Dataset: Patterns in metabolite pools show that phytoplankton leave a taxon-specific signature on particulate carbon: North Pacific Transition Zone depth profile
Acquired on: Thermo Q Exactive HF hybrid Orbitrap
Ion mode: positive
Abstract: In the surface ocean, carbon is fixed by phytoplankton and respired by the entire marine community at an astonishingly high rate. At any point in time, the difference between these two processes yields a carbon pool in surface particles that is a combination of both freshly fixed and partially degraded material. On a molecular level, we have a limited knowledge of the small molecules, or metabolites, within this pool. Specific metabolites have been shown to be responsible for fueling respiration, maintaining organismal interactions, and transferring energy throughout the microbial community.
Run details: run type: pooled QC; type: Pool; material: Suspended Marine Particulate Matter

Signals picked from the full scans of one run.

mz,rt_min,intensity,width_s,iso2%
196.083,5.32,4.4e4,13,-
388.197,5.32,3.0e4,5,-
207.124,5.33,1.2e5,270,-
221.095,5.33,1.2e5,15,-
134.118,5.33,6.6e4,51,-
183.113,5.33,4.6e4,67,-
182.081,5.33,4.5e4,25,-
249.185,5.33,4.4e4,33,-
397.233,5.33,3.6e4,9,-
206.129,5.33,3.6e4,4,-
153.139,5.33,3.4e4,4,-
148.039,5.33,3.1e4,5,-
530.143,5.35,1.2e5,15,-
137.071,5.35,8.3e4,114,-
134.071,5.35,8.1e4,229,-
147.055,5.35,3.9e4,13,-
152.071,5.35,3.1e4,11,-
330.264,5.35,3.0e4,4,-
266.223,5.36,8.1e4,29,-
313.044,5.36,4.6e4,18,-
154.061,5.36,3.8e4,10,-
400.974,5.36,3.4e4,14,-
214.127,5.36,3.3e4,9,-
165.077,5.39,4.4e4,107,-
170.129,5.39,4.2e4,5,-
107.050,5.39,3.5e4,12,-
100.051,5.39,3.3e4,7,-
319.055,5.41,1.3e5,16,-
365.141,5.41,6.0e4,15,-
155.118,5.41,5.8e4,73,-
209.103,5.41,4.1e4,7,-
219.134,5.41,4.0e4,9,-
209.129,5.41,3.1e4,13,-
199.111,5.42,1.4e5,14,-
310.129,5.42,5.3e4,17,-
60.082,5.42,4.5e4,27,-
136.076,5.42,4.2e4,21,-
210.124,5.42,3.7e4,13,-
105.074,5.42,3.4e4,10,-
187.097,5.42,3.1e4,5,-
